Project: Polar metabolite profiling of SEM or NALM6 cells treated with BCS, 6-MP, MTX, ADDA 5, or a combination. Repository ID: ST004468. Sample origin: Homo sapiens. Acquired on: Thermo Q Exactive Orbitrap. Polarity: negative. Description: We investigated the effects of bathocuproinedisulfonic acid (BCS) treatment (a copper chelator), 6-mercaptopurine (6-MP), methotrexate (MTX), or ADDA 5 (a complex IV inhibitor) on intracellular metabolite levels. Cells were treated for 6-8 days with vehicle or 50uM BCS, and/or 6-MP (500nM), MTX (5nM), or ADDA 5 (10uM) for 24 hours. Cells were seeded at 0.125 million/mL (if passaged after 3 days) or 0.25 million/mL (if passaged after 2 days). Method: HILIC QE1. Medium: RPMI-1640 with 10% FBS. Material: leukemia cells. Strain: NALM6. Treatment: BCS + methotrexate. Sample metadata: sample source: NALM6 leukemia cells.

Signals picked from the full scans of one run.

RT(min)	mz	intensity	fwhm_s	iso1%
7.00	83.014	6.7e5	6	-
7.00	157.012	5.9e5	23	-
7.00	95.980	5.1e5	6	-
7.00	88.041	5.0e5	6	-
7.00	130.999	3.4e5	6	-
7.00	170.046	3.4e5	29	-
7.00	191.039	3.3e5	6	-
7.03	80.965	1.4e6	6	-
7.03	135.040	4.1e5	16	-
7.06	350.976	2.9e6	3	17
7.06	196.979	7.1e5	6	-
7.06	192.023	4.9e5	6	-
7.06	76.970	4.4e5	6	-
7.06	74.025	4.2e5	6	-
7.06	790.939	4.1e5	5	-
7.06	103.008	3.8e5	6	-
7.06	139.990	3.2e5	5	-
7.08	135.025	1.2e6	10	-
7.11	341.975	5.3e6	13	-
7.11	123.999	5.3e6	6	-
7.11	263.058	2.4e6	3	12
7.11	155.993	1.7e6	6	-
7.11	291.053	1.1e6	3	-
7.11	163.051	1.0e6	21	-
7.11	382.966	9.8e5	3	-
7.11	151.994	8.0e5	6	-
7.11	198.986	7.9e5	11	-
7.11	276.988	7.4e5	3	-
7.11	353.054	6.4e5	6	-
7.11	684.959	5.7e5	4	21
7.11	262.063	5.6e5	4	-
7.11	142.981	5.5e5	15	-
7.11	343.971	5.2e5	11	-
7.11	239.004	4.6e5	3	-
7.11	380.987	4.1e5	5	-
7.11	125.007	3.9e5	5	-
7.11	263.041	3.6e5	6	-
7.11	185.009	3.5e5	5	-
7.11	465.070	3.3e5	4	-
7.11	137.025	3.2e5	21	-
7.11	343.053	3.2e5	6	-
7.14	181.072	2.0e6	10	-
7.14	135.026	7.4e5	6	-
7.16	309.047	5.3e6	5	11
7.16	250.985	2.9e6	8	-
7.16	281.052	2.3e6	4	7
7.16	80.965	1.8e6	6	-
7.16	350.976	1.0e6	6	-
7.16	342.979	7.6e5	13	12
7.16	86.025	7.4e5	8	-
7.16	145.007	7.0e5	10	-
7.16	88.041	6.0e5	6	-
7.16	275.003	5.3e5	11	-
7.16	148.033	5.0e5	18	-
7.16	98.025	4.9e5	10	-
7.16	331.029	4.7e5	13	-
7.16	114.986	4.5e5	15	-
7.16	311.063	4.4e5	4	-
7.16	160.025	4.3e5	11	-
7.16	116.983	3.4e5	6	-
7.16	252.981	3.2e5	4	-
7.18	303.034	5.2e5	11	25
7.19	161.009	4.3e6	8	-
7.19	71.014	2.0e6	8	-
7.19	112.988	7.7e5	8	-
7.19	83.014	6.6e5	8	-
7.19	83.025	5.5e5	8	-
7.19	74.025	5.3e5	8	-
7.19	129.031	5.3e5	11	-
7.22	291.036	4.3e6	3	-
7.22	145.008	2.9e6	10	-
7.22	207.051	3.4e5	13	-
7.32	161.009	4.4e6	10	-
7.32	209.031	7.4e5	8	-
7.32	130.015	6.3e5	10	-
7.32	281.052	6.3e5	5	-
7.32	206.031	5.9e5	6	-
7.35	313.018	1.4e6	6	18
7.35	145.060	1.2e6	6	-
7.35	145.024	9.7e5	6	-
7.35	145.000	6.3e5	6	-
7.35	174.041	5.6e5	6	-
7.35	184.979	4.0e5	6	-
7.38	334.047	5.2e6	3	-
7.38	160.992	4.5e6	5	-
7.38	320.063	4.3e6	5	12
7.38	345.028	4.1e6	5	12
7.38	175.025	4.1e6	6	-
7.38	391.034	3.8e6	11	-
7.38	123.999	3.4e6	6	-
7.38	364.992	3.0e6	3	-
7.38	362.042	3.0e6	3	-
7.38	317.033	2.7e6	5	10
7.38	138.986	2.6e6	5	-
7.38	379.034	2.6e6	3	10
7.38	106.996	2.5e6	8	-
7.38	229.977	2.5e6	3	-
7.38	289.038	2.4e6	5	7
7.38	249.062	2.2e6	5	-
7.38	333.028	2.1e6	3	10
7.38	426.938	2.1e6	3	13
7.38	261.967	2.1e6	3	-
7.38	226.997	2.0e6	8	8
7.38	306.052	2.0e6	3	-
7.38	305.016	2.0e6	4	12
7.38	279.053	1.9e6	4	-
7.38	410.961	1.9e6	3	17
7.38	299.022	1.9e6	6	13
7.38	350.042	1.9e6	3	-
7.38	323.043	1.7e6	3	17
7.38	381.049	1.7e6	4	17
7.38	158.994	1.7e6	8	-
7.38	202.973	1.5e6	6	-
7.38	155.993	1.5e6	8	-
7.38	316.068	1.4e6	4	13
7.38	181.992	1.4e6	5	-
7.38	337.059	1.4e6	3	17
7.38	276.988	1.3e6	3	-
7.38	451.054	1.3e6	4	-
7.38	152.989	1.2e6	8	-
7.38	201.052	1.2e6	6	-
7.38	202.036	1.2e6	8	-
7.38	233.972	1.2e6	3	-
7.38	189.021	1.2e6	5	-
7.38	348.058	1.2e6	5	19
7.38	154.981	1.2e6	6	-
7.38	344.032	1.1e6	6	-
7.38	305.033	1.1e6	3	-
7.38	222.992	1.1e6	6	-
7.38	229.986	1.1e6	3	-
7.38	390.038	1.0e6	11	-
7.38	382.966	1.0e6	3	-
7.38	170.010	1.0e6	8	-
7.38	308.099	9.9e5	11	-
7.38	277.944	9.7e5	3	-
7.38	277.057	9.4e5	5	-
7.38	247.046	9.4e5	5	-
7.38	141.020	9.3e5	6	-
7.38	260.993	9.3e5	3	-
7.38	185.987	8.9e5	6	-
7.38	302.052	8.7e5	3	-
7.38	361.023	8.7e5	4	-
7.38	375.999	7.9e5	3	31
7.38	380.065	7.8e5	5	-
7.38	168.984	7.7e5	10	-
7.38	249.026	7.5e5	6	-
7.38	231.051	7.4e5	5	-
7.38	230.067	7.3e5	5	-
7.38	309.064	7.2e5	3	-
7.38	367.033	7.1e5	4	-
7.38	275.014	6.6e5	5	-
7.38	292.067	6.6e5	3	-
7.38	353.054	6.5e5	4	-
7.38	273.073	6.5e5	5	-
7.38	319.048	6.5e5	4	-
7.38	137.036	6.4e5	6	-
7.38	349.023	6.4e5	3	-
7.38	124.988	6.3e5	6	-
7.38	277.962	6.1e5	4	-
7.38	275.041	6.0e5	4	-
7.38	264.073	6.0e5	4	-
7.38	235.046	5.6e5	6	-
7.38	291.053	5.5e5	3	-
7.38	409.044	5.4e5	3	-
7.38	293.052	5.3e5	4	-
7.38	316.036	5.3e5	5	-
7.38	298.026	5.3e5	6	-
7.38	467.052	5.2e5	3	-
7.38	278.057	5.2e5	4	-
7.38	198.986	5.2e5	8	-
7.38	262.057	5.0e5	5	-
7.38	378.037	4.7e5	5	-
7.38	274.001	4.7e5	4	-
7.38	479.050	4.6e5	5	-
7.38	332.031	4.5e5	4	-
7.38	322.047	4.5e5	4	-
7.38	139.023	4.4e5	6	-
7.38	275.980	4.4e5	3	-
7.38	167.005	4.3e5	6	-
7.38	465.070	4.3e5	4	-
7.38	153.019	4.3e5	6	-
7.38	288.042	4.2e5	13	-
7.38	380.053	4.2e5	5	-
7.38	435.060	4.0e5	3	-
7.38	229.959	3.9e5	5	-
7.38	226.013	3.9e5	6	-
7.38	416.948	3.9e5	4	-
7.38	263.059	3.8e5	4	-
7.38	330.047	3.8e5	4	-
7.38	439.150	3.8e5	3	-
7.38	586.993	3.7e5	4	-
7.38	245.031	3.7e5	4	-
7.38	303.975	3.7e5	4	-
7.38	269.879	3.6e5	3	-
7.38	397.044	3.6e5	5	-
7.38	289.021	3.5e5	3	-
7.38	481.066	3.5e5	5	-
7.38	234.062	3.4e5	3	-
7.38	466.085	3.4e5	13	-
7.38	336.063	3.4e5	4	-
7.38	449.106	3.3e5	4	-
7.38	122.991	3.3e5	6	-
7.38	245.078	3.3e5	6	-
7.38	151.981	3.3e5	6	-
7.38	277.037	3.2e5	4	-
7.38	232.047	3.2e5	5	-
7.38	407.064	3.2e5	4	-
7.41	178.976	5.8e5	8	-
7.43	73.017	3.6e6	6	-
7.46	76.988	2.5e6	5	-
7.46	84.009	7.4e5	6	-
7.46	113.996	4.5e5	8	-
7.46	74.025	4.0e5	13	-
7.46	177.031	3.7e5	6	-
7.46	114.020	3.4e5	19	-
7.46	72.993	3.2e5	8	-
7.49	96.970	4.9e6	5	-
7.49	226.997	3.4e6	4	6
7.49	309.047	9.9e5	4	19
7.49	402.118	9.0e5	5	17
7.49	226.013	6.6e5	4	-
7.49	307.031	6.5e5	4	11
7.49	222.992	5.2e5	4	-
7.49	281.052	3.6e5	4	-
7.49	355.052	3.3e5	5	-
7.51	140.983	9.6e5	15	-
7.51	167.989	6.5e5	15	-
7.51	139.999	5.3e5	18	-
7.51	181.026	4.6e5	6	-
7.51	212.998	3.9e5	11	-
7.51	184.979	3.3e5	6	-
7.54	85.004	1.4e6	47	-
7.54	108.022	3.6e5	19	-
7.57	142.981	3.5e5	10	-
7.59	292.073	4.4e6	4	7
7.59	391.034	3.8e6	3	16
7.59	231.062	3.3e6	3	11
7.59	145.026	1.9e6	8	-
7.59	145.002	1.0e6	6	-
7.59	144.966	9.8e5	6	-
7.59	222.992	5.7e5	4	-
7.59	269.880	4.0e5	4	-
7.59	318.053	3.3e5	4	-
7.59	271.877	3.3e5	4	-
7.59	451.091	3.2e5	4	-
7.65	145.009	5.6e6	11	-
7.65	364.058	5.3e6	3	-
7.65	125.025	3.0e6	14	-
7.65	162.839	2.3e6	6	-
7.65	215.056	2.2e6	16	-
7.65	195.051	2.0e6	11	-
7.65	383.048	2.0e6	3	12
7.65	319.048	1.9e6	3	-
7.65	155.035	1.9e6	14	-
7.65	231.051	1.8e6	3	-
7.65	130.981	1.7e6	6	-
7.65	337.059	1.5e6	3	-
7.65	294.070	1.5e6	10	4
7.65	249.062	1.4e6	3	-
7.65	309.064	1.2e6	3	-
7.65	247.046	1.2e6	3	-
7.65	143.035	1.0e6	27	-
7.65	286.003	8.3e5	3	-
7.65	174.017	7.6e5	6	-
7.65	202.036	7.2e5	26	-
7.65	201.041	7.0e5	14	-
7.65	222.992	5.9e5	3	-
7.65	273.073	5.8e5	3	-
7.65	269.880	4.2e5	4	-
7.65	217.977	4.2e5	6	-
7.65	287.041	3.3e5	4	-
7.67	586.993	9.6e5	3	20
7.67	276.988	8.6e5	5	-
7.67	259.985	7.8e5	5	-
7.67	260.993	5.9e5	5	-
7.67	127.004	1.5e6	6	-
7.70	145.021	3.6e6	13	-
7.70	165.049	8.0e5	11	-
7.73	183.007	3.2e6	16	-
7.73	167.045	3.0e6	14	-
7.73	215.033	2.5e6	21	-
7.73	182.988	2.4e6	10	-
7.73	214.997	2.4e6	10	-
7.73	145.022	2.0e6	13	-
7.73	179.020	1.4e6	10	-
7.73	152.996	1.4e6	14	-
7.73	118.051	1.2e6	23	-
7.73	307.031	1.2e6	3	-
7.73	92.928	1.2e6	11	-
7.73	185.004	1.1e6	14	-
7.73	357.068	9.5e5	3	-
7.73	217.030	9.2e5	18	-
7.73	216.994	7.4e5	10	-
7.73	94.925	7.3e5	11	-
7.73	130.062	7.0e5	8	-
7.73	305.016	6.6e5	8	-
7.73	341.975	6.2e5	3	-
7.73	196.986	5.7e5	10	-
7.73	145.003	5.2e5	8	-
7.73	244.023	4.4e5	4	-
7.73	123.062	4.3e5	19	-
7.73	325.042	4.2e5	5	-
7.73	331.088	4.2e5	6	-
7.73	193.024	4.1e5	6	-
7.73	178.975	4.0e5	10	-
7.73	154.993	4.0e5	11	-
7.73	345.068	3.6e5	5	-
7.75	353.054	4.0e6	3	-
7.75	391.033	3.3e6	3	-
7.75	337.059	3.0e6	3	10
7.75	309.064	2.3e6	3	7
7.75	335.043	2.3e6	3	-
7.75	382.966	2.3e6	3	18
7.75	249.062	1.9e6	3	9
7.75	439.091	1.8e6	3	18
7.75	247.046	1.6e6	3	5
7.75	365.993	1.6e6	3	13
7.75	291.073	1.6e6	3	-
7.75	307.048	1.5e6	3	15
7.75	319.048	1.5e6	3	13
7.75	366.971	1.4e6	3	16
7.75	323.063	1.4e6	3	19
7.75	426.937	1.4e6	3	12
7.75	562.954	1.3e6	3	-
7.75	226.013	1.3e6	5	-
7.75	233.067	1.3e6	6	13
7.75	484.020	1.2e6	3	19
7.75	229.977	1.2e6	5	-
7.75	349.998	1.1e6	3	-
7.75	277.057	1.1e6	3	-
7.75	383.064	1.1e6	3	-
7.75	563.949	1.1e6	4	-
7.75	261.062	1.1e6	3	2
7.75	235.046	1.0e6	3	-
7.75	352.058	1.0e6	3	-
7.75	283.987	9.6e5	3	-
7.75	336.063	9.4e5	3	-
7.75	305.052	8.9e5	6	-
7.75	276.073	8.8e5	3	3
7.75	451.091	8.7e5	3	-
7.75	506.982	8.5e5	3	20
7.75	222.999	8.1e5	5	-
7.75	334.047	8.0e5	4	-
7.75	263.041	7.7e5	5	-
7.75	422.144	7.6e5	6	27
7.75	230.067	7.0e5	4	-
7.75	277.944	6.9e5	3	-
7.75	625.950	6.9e5	3	-
7.75	275.041	6.8e5	6	-
7.75	291.084	6.7e5	3	-
7.75	139.051	6.4e5	26	-
7.75	362.994	6.2e5	3	-
7.75	409.099	6.1e5	4	-
7.75	465.070	6.1e5	4	-
7.75	345.028	6.1e5	3	-
7.75	287.042	5.9e5	3	-
7.75	275.014	5.9e5	3	-
7.75	164.057	5.6e5	19	-
7.75	321.065	5.4e5	5	-
7.75	390.037	5.3e5	3	-
7.75	284.041	5.2e5	5	-
7.75	134.865	5.2e5	6	-
7.75	438.094	5.0e5	4	-
7.75	318.052	4.7e5	3	-
7.75	243.083	4.6e5	3	-
7.75	321.081	4.5e5	3	-
7.75	308.068	4.4e5	4	-
7.75	380.987	4.4e5	5	-
7.75	228.010	4.3e5	5	-
7.75	174.013	4.2e5	24	-
7.75	469.101	4.2e5	8	-
7.75	248.974	4.2e5	4	-
7.75	184.025	4.1e5	23	-
7.75	432.061	4.0e5	4	-
7.75	262.057	4.0e5	6	-
7.75	405.068	4.0e5	5	-
7.75	222.992	3.9e5	5	-
7.75	444.007	3.9e5	8	-
7.75	402.118	3.8e5	4	-
7.75	578.949	3.8e5	8	-
7.75	448.124	3.7e5	5	-
7.75	382.068	3.7e5	7	-
7.75	246.062	3.6e5	5	-
7.75	375.999	3.6e5	4	-
7.75	380.065	3.5e5	4	-
7.75	229.959	3.5e5	4	-
7.75	467.086	3.4e5	5	-
7.75	407.084	3.3e5	3	-
7.75	233.031	3.3e5	3	-
7.75	373.045	3.2e5	5	-
7.75	251.077	3.2e5	4	-
7.75	381.982	3.2e5	6	-
7.81	257.982	5.0e6	3	14
7.81	337.059	3.0e6	3	-
7.81	98.967	2.8e6	23	-
7.81	410.961	2.7e6	3	20
7.81	139.985	2.7e6	18	-
7.81	261.967	2.6e6	5	-
7.81	320.063	2.1e6	3	-
7.81	346.057	2.0e6	3	-
